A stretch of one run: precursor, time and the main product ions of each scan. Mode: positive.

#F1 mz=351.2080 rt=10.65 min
strong (>30%): 259.201 287.202 305.210
medium (5-30%): 81.068 91.054 95.085 109.101 121.102 131.086 132.089 133.102 145.099 147.112 157.101 161.129 171.116 173.139 175.112 177.122 187.143 189.131 189.162 195.136 213.159 229.163 231.134 241.197 257.189 259.170 263.191 267.175 269.197 273.177 288.208 291.182 306.216

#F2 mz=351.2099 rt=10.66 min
strong (>30%): 287.200 305.212
medium (5-30%): 81.073 91.055 93.069 107.083 109.099 115.076 121.103 123.081 131.084 133.100 135.116 145.102 157.096 165.087 173.128 175.113 183.114 185.131 189.162 195.132 201.140 207.127 213.129 213.162 231.176 239.180 241.193 257.190 259.206 269.196 285.185 288.203 306.211 333.213

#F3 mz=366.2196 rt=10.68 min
strong (>30%): 267.174 285.185 303.196 313.179
medium (5-30%): 81.069 111.081 131.085 133.101 143.087 145.100 147.080 157.101 159.115 171.117 183.113 185.130 195.113 199.145 211.152 213.165 229.122 229.153 239.180 241.194 257.186 268.182 269.193 270.197 275.200 286.190 287.199 304.200 305.211 314.184 331.184 349.213

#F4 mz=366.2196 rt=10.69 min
strong (>30%): 267.175 285.185 303.193 313.181
medium (5-30%): 81.069 131.087 147.080 157.102 165.092 169.100 171.120 185.137 211.147 213.163 229.124 229.154 239.180 241.195 249.167 251.177 257.188 268.178 269.189 275.190 286.188 287.195 304.199 305.210 314.185 331.190
weak (<5%): 137.097 143.087 183.110 201.132 209.132 333.205

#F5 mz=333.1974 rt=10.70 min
strong (>30%): 95.085 105.069 119.084 131.085 133.100 145.100 147.081 157.099 161.095 229.160 259.209 269.193 271.205 287.202 315.194
medium (5-30%): 91.055 93.073 107.086 123.116 129.070 135.116 159.117 163.074 171.115 173.101 173.126 175.112 185.130 199.147 201.135 213.160 239.174 241.196 257.187 281.189 285.186

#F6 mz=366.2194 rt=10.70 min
strong (>30%): 267.174 285.184 303.195 313.179
medium (5-30%): 119.086 131.086 133.100 137.095 143.086 147.080 157.102 165.091 169.098 171.114 183.113 185.131 195.115 199.152 209.130 211.147 213.162 229.123 239.178 241.193 249.163 251.179 257.191 268.177 269.188 286.187 287.200 304.196 305.207 314.188 331.190 349.202

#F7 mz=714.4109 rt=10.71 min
strong (>30%): 366.227
medium (5-30%): 313.180 331.189 349.204 367.231
weak (<5%): 314.182

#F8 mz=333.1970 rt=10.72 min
strong (>30%): 147.079 229.158 271.203 287.201
medium (5-30%): 81.070 95.085 105.069 107.087 119.084 131.086 133.099 143.086 145.100 149.095 157.103 159.113 161.096 171.117 173.126 175.111 185.133 199.111 199.148 201.133 201.161 203.137 213.126 213.164 241.189 257.190 259.205 269.190 285.184 288.205 299.198 315.197

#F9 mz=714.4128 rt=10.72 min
strong (>30%): 366.227
medium (5-30%): 313.178 314.180 331.188 349.202 367.229

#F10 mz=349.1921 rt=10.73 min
strong (>30%): 131.086 147.080 185.132 229.122 239.180 241.194 257.191 285.184 287.203 303.193 305.212
medium (5-30%): 93.068 95.048 105.070 133.101 143.088 145.102 147.117 157.099 159.119 161.095 171.117 173.132 183.116 189.160 195.121 199.150 201.124 211.146 213.162 267.173 269.189 286.186 313.183 315.196 333.211

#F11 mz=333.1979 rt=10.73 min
strong (>30%): 133.103 147.081 229.158 271.209 287.200
medium (5-30%): 81.070 91.052 93.068 95.085 105.070 119.086 123.117 131.087 143.085 145.101 157.099 161.095 171.118 173.094 173.134 185.136 189.128 199.114 201.129 201.159 211.150 213.159 241.198 257.193 259.205 269.188 285.183 288.206 297.185 299.194 315.199

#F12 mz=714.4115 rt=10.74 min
strong (>30%): 366.228
medium (5-30%): 313.183 331.192 349.199 367.228
weak (<5%): 314.185 368.231

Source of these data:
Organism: Eremophila simulans
Instrument: micrOTOF-Q II
Phylogenetic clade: h12
Material: leaf extract
Setting: eremean
Project: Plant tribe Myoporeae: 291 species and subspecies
